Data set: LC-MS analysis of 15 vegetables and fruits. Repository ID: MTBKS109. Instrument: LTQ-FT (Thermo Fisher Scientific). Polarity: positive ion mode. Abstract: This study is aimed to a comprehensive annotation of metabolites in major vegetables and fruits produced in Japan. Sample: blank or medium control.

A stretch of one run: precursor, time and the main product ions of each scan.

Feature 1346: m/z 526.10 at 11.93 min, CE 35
strong (>30%): 176.85 257.23 327.18 385.30 484.49 490.87 501.93 508.47 509.26
medium (5-30%): 220.98 283.15 309.19 322.99 339.04 366.65 367.50 386.34 455.81 464.97 468.70 472.62 480.51 481.47 510.96 525.86

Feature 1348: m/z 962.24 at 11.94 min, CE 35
strong (>30%): 961.81 962.49

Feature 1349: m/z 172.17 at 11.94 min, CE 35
strong (>30%): 130.82
medium (5-30%): 154.07
weak (<5%): 88.85 89.89 115.82

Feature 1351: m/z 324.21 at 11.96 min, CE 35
strong (>30%): 268.13
weak (<5%): 212.06

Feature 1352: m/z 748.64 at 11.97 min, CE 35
strong (>30%): 441.46 620.86 623.32
medium (5-30%): 495.34 748.70

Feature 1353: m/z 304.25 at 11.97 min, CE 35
strong (>30%): 262.83 286.03 286.79
medium (5-30%): 130.94 135.97 163.94 166.16 168.92 171.99 199.12 218.93 227.72 231.22 250.06 259.17 261.25 263.87 268.12 280.76 283.01 294.77 304.53
weak (<5%): 112.94 157.87 176.22 195.16 196.80 205.11 217.74 226.61 228.43 232.27 241.03 242.31 244.15 248.19

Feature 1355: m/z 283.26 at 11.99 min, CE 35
strong (>30%): 247.17 265.09
medium (5-30%): 88.88 108.98 132.91 135.11 142.97 149.15 171.84 176.96 185.20 199.10 213.21 241.03 241.86 254.99 266.32 267.04
weak (<5%): 90.57 94.88 106.91 120.95 122.93 137.13 140.91 156.95 163.16 168.90 195.04 200.98 219.35 227.15 236.99 239.14 250.98 267.93

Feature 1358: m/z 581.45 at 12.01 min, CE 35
strong (>30%): 308.98 483.80 535.14 539.60 562.70 564.51 571.47
medium (5-30%): 227.95 257.01 314.24 320.98 373.18 389.22 523.55 536.54 544.82 550.63

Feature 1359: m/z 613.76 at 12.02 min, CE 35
strong (>30%): 307.38 455.57
medium (5-30%): 204.80 223.07 291.08 294.22 301.47 305.24 306.39 308.40 349.36 371.30 408.80 413.43 449.74 463.01 473.31 485.61 487.32 553.90 557.79 569.41 587.50 595.30 596.04
weak (<5%): 309.16 351.32 369.21

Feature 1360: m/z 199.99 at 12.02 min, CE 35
strong (>30%): 158.79
medium (5-30%): 181.86
weak (<5%): 83.03 111.88

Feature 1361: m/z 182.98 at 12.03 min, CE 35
strong (>30%): 141.85
weak (<5%): 104.86 164.94

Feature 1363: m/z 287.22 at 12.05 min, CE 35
strong (>30%): 269.17
medium (5-30%): 109.13 111.03 121.00 145.14 149.09 150.93 159.19 163.08 171.14 174.88 185.03 187.06 189.09 191.19 199.17 203.12 213.13 214.19 215.29 222.99 225.02 229.41 231.08 242.21 243.07 245.37 259.11 270.48
weak (<5%): 134.91 146.79 176.98 183.30 193.24 239.99 255.32

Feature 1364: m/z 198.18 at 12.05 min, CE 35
strong (>30%): 66.85 68.83 80.86 82.81 92.96 94.96 96.86 106.99 113.91 120.97
medium (5-30%): 70.84 71.85 78.87 85.06 85.97 90.95 97.82 99.99 104.79 105.82 109.04 110.42 111.05 122.95 124.01 125.06 128.06 134.92 138.22 139.06 142.12 156.09 156.84 163.12 180.09
weak (<5%): 181.03

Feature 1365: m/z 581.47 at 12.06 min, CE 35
strong (>30%): 331.33 372.75 494.29 519.72 563.00 564.12
medium (5-30%): 182.92 197.01 411.29 539.32 545.24

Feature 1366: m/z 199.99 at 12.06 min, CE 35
strong (>30%): 158.85
medium (5-30%): 181.94
weak (<5%): 82.89 96.91 176.54

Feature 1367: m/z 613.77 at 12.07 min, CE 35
strong (>30%): 276.39 305.28 307.39 308.78 415.28 455.25 502.07 595.59 596.37
medium (5-30%): 177.01 219.10 229.23 246.64 306.17 315.11 328.96 356.23 381.34 396.87 409.21 419.26 427.22 555.29 567.86 597.07

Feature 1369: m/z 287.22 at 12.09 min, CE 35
strong (>30%): 269.17
medium (5-30%): 109.01 110.61 122.96 124.88 137.29 148.89 156.96 158.99 160.94 163.09 172.12 173.14 174.99 177.08 184.97 189.18 198.93 202.95 205.16 213.11 215.08 217.02 222.90 224.90 227.07 230.97 245.15 245.87 259.08 271.04
weak (<5%): 98.57 135.08 165.08 250.84 275.55

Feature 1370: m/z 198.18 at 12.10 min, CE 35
strong (>30%): 68.79 80.87 82.91 92.99 94.95 96.96 99.86 106.97 110.92 113.97 120.99 180.02
medium (5-30%): 66.85 70.90 71.89 78.80 84.93 85.91 90.90 96.11 104.91 105.83 109.01 110.02 120.09 123.96 124.99 128.05 135.09 138.96 142.04 155.98 156.90 163.08 181.10
weak (<5%): 123.03

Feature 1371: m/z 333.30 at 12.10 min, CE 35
strong (>30%): 116.87 140.84 193.04 198.87 256.81 305.07 314.86
medium (5-30%): 122.83 139.07 165.00 174.85 180.86 185.03 213.49 271.15 287.19 291.85 292.96 305.95 315.74 333.32
weak (<5%): 100.88 124.88 149.21 151.19 176.93 186.87 204.90 215.31 220.64 248.39 260.61 291.00 303.58 313.12 318.58

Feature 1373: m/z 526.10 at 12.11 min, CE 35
strong (>30%): 177.06 367.25 425.93 481.40 484.62 509.05
medium (5-30%): 221.10 274.05 281.09 283.52 308.79 310.92 327.30 328.25 341.14 349.35 366.45 395.06 437.21 450.93 480.26 483.16 485.89 507.73

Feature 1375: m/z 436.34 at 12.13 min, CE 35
strong (>30%): 390.93
weak (<5%): 148.94 391.59

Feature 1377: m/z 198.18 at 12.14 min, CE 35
strong (>30%): 68.91 80.87 82.88 92.88 96.84 107.00 110.91 113.92 120.94
medium (5-30%): 66.95 70.94 71.86 78.89 84.80 85.94 90.90 94.93 99.96 105.00 105.79 108.96 110.03 122.94 123.98 124.99 128.00 134.99 139.03 142.07 156.15 156.93 163.08 180.00 181.10
weak (<5%): 99.14 138.09

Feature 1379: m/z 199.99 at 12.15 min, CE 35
strong (>30%): 158.79
medium (5-30%): 181.91
weak (<5%): 83.72 96.81 111.95 125.80

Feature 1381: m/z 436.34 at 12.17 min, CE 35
strong (>30%): 390.97
medium (5-30%): 260.38
weak (<5%): 148.74 376.81 417.96 418.78 419.81

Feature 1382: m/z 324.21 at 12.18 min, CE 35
strong (>30%): 269.18
medium (5-30%): 268.13
weak (<5%): 213.09 280.07 307.09 308.23

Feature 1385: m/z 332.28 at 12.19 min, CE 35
strong (>30%): 313.91 315.29
medium (5-30%): 111.88 150.93 225.56 235.32 286.56 287.33 288.22 291.06 296.19 301.79 311.82
weak (<5%): 113.87 116.98 122.83 124.99 142.01 155.02 156.73 176.01 177.10 192.91 195.05 228.01 237.39 254.04 255.98 264.88 285.16 289.12 299.93 305.34

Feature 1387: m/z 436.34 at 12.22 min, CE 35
strong (>30%): 390.96
weak (<5%): 149.00

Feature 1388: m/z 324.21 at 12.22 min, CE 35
strong (>30%): 268.19 269.12
medium (5-30%): 307.14
weak (<5%): 212.98 308.32

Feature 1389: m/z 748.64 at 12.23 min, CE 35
strong (>30%): 730.94
medium (5-30%): 384.33

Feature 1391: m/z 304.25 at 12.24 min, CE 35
strong (>30%): 262.82 286.36
medium (5-30%): 98.95 228.16 258.51 259.16 263.64 268.04 281.29 287.14 294.53
weak (<5%): 100.98 126.66 147.06 148.05 149.23 165.02 166.14 180.88 182.84 198.94 221.07 229.87 241.89 244.06 248.01 249.05 260.28 280.39 282.00 282.92 290.30

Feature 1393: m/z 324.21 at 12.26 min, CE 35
strong (>30%): 268.08 269.15
weak (<5%): 213.07 307.26 308.39

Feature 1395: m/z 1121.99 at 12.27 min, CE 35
strong (>30%): 989.98 1121.92
medium (5-30%): 766.13 778.16 779.10 877.93 879.11 889.96 891.00 970.12 990.94
weak (<5%): 331.03 554.42 566.09 666.05 667.99 675.19 678.18 678.91 746.24 779.94 790.21 855.98 1091.07 1102.20

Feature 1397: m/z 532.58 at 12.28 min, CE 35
strong (>30%): 282.30
medium (5-30%): 184.12 455.42 491.13 512.83 513.75 514.57 515.43 532.89
weak (<5%): 176.98 280.42 283.54 294.16 307.82 322.37 338.70 364.65 420.05 435.12 437.96 442.07 496.60 504.70

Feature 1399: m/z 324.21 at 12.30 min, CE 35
strong (>30%): 268.13
weak (<5%): 212.09

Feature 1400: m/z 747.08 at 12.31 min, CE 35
strong (>30%): 265.89 425.25 440.65 587.62 655.36 695.92 710.80 728.40
medium (5-30%): 478.36 529.99 547.26 646.38

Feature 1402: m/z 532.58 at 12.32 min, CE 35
strong (>30%): 282.24
medium (5-30%): 205.05 264.87 283.34 305.03 315.38 373.88 403.05 483.82 487.17 491.81 495.72 514.82 515.45
weak (<5%): 284.13 294.38 505.81

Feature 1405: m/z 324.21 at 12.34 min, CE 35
strong (>30%): 268.12
weak (<5%): 212.09

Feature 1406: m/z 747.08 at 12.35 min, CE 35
strong (>30%): 322.98 621.43 711.61 728.71 729.48
medium (5-30%): 547.57 643.50 667.94 675.19 700.69 702.64 726.53

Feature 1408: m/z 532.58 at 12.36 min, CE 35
strong (>30%): 282.36
medium (5-30%): 280.46 283.31 294.43 495.10 514.83 532.76
weak (<5%): 169.96 233.31 290.11 328.15 378.34 409.21 420.10 488.53 491.84 505.36 523.41

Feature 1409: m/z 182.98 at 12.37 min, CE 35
strong (>30%): 141.74
weak (<5%): 104.89 164.98
